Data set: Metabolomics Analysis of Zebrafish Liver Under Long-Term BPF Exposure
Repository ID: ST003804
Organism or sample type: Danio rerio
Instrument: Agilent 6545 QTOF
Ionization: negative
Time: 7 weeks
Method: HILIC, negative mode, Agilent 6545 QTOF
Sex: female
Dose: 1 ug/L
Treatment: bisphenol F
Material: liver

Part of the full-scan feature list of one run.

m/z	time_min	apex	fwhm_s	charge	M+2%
173.0	3.91	3.1e2	14	-	-
85.0	3.93	4.8e2	9	-	-
184.1	3.93	3.1e2	6	-	-
338.1	3.94	3.1e2	9	-	-
134.1	4.06	4.1e2	6	-	-
101.1	4.06	3.2e2	11	-	-
97.0	4.09	3.9e2	25	-	-
501.2	4.09	3.4e2	4	-	-
125.9	4.11	2.9e2	25	-	-
769.3	4.12	4.3e2	5	-	-
204.1	4.16	3.3e2	9	-	-
239.1	4.16	2.3e2	8	-	-
144.1	4.17	4.7e2	11	-	-
966.0	4.32	2.8e2	9	-	-
315.0	4.39	3.6e2	11	-	-
336.1	4.41	3.4e2	15	-	-
328.0	4.49	4.6e2	6	-	-
141.0	4.49	3.2e2	18	-	-
99.0	4.54	3.6e2	9	-	-
150.0	4.57	3.4e2	5	-	-
203.0	4.59	3.3e2	6	-	-
157.1	4.59	3.1e2	5	-	-
101.0	4.60	4.6e2	22	-	-
89.0	4.60	4.4e2	31	-	-
136.0	4.60	3.5e2	11	-	-
187.1	4.64	3.2e2	4	-	-
100.0	4.65	4.6e2	18	-	-
101.0	4.65	3.8e2	23	-	-
169.1	4.65	2.6e2	5	-	-
293.2	4.65	2.3e2	4	-	-
157.1	4.67	3.7e2	12	-	-
143.1	4.70	4.0e2	23	-	-
167.9	4.70	3.0e2	6	-	-
87.0	4.75	3.6e2	27	-	-
237.1	4.82	4.6e2	25	-	-
169.1	4.82	3.1e2	7	-	-
320.0	4.84	4.0e2	4	-	-
110.0	4.84	4.0e2	7	-	-
293.2	4.84	4.0e2	17	-	-
161.0	4.84	2.8e2	9	-	-
326.0	4.85	4.7e2	5	-	-
138.0	4.85	3.8e2	4	-	-
209.0	4.87	4.0e2	17	-	-
304.1	4.87	3.7e2	11	-	-
686.1	4.89	3.3e2	5	-	-
402.1	4.94	3.8e2	4	-	-
140.1	4.97	4.4e2	62	-	-
133.0	4.97	3.1e2	7	-	-
165.0	4.99	3.1e2	9	-	-
312.9	5.00	3.1e2	7	-	-
157.1	5.02	3.6e2	31	-	-
143.1	5.05	3.8e2	13	-	-
81.0	5.09	4.7e2	22	-	-
111.0	5.12	4.4e2	8	-	-
336.9	5.14	3.3e2	12	-	-
309.0	5.15	3.1e2	5	-	-
143.1	5.19	3.3e2	9	-	-
229.1	5.19	3.3e2	32	-	-
174.0	5.22	4.1e2	27	-	-
237.1	5.22	3.3e2	13	-	-
293.2	5.23	4.0e2	27	-	-
418.0	5.27	4.0e2	10	-	-
250.1	5.27	3.8e2	5	-	-
105.9	5.27	3.0e2	7	-	-
274.1	5.28	3.2e2	10	-	-
88.0	5.30	4.8e2	7	-	-
101.1	5.30	2.5e2	5	-	-
237.1	5.40	3.2e2	13	-	-
145.0	5.42	4.0e2	24	-	-
121.0	5.42	3.8e2	61	-	-
173.0	5.45	3.1e2	12	-	-
211.0	5.47	4.6e2	6	-	-
239.0	5.47	3.7e2	9	-	-
335.0	5.47	3.6e2	6	-	-
111.0	5.47	3.3e2	21	-	-
191.1	5.48	4.5e2	6	-	-
85.0	5.48	3.5e2	21	-	-
301.0	5.48	3.2e2	4	-	-
190.0	5.50	3.3e2	11	-	-
209.1	5.52	3.6e2	7	-	-
102.1	5.53	4.8e2	12	-	-
215.1	5.53	3.9e2	24	-	-
123.9	5.53	3.1e2	10	-	-
315.1	5.53	3.0e2	8	-	-
214.1	5.55	4.5e2	7	-	-
402.0	5.60	4.0e2	13	-	-
429.1	5.65	3.6e2	5	-	-
486.1	5.67	3.4e2	7	-	-
443.1	5.68	3.6e2	8	-	-
210.0	5.70	4.0e2	7	-	-
87.0	5.72	4.2e2	52	-	-
201.0	5.72	3.0e2	22	-	-
175.0	5.75	4.4e2	5	-	-
560.9	5.75	3.5e2	47	-	-
157.1	5.75	3.0e2	6	-	-
189.0	5.77	3.5e2	31	-	-
293.2	5.78	3.1e2	12	-	-
463.1	5.80	3.3e2	16	-	-
173.0	5.80	3.3e2	9	-	-
169.1	5.83	3.5e2	14	-	-
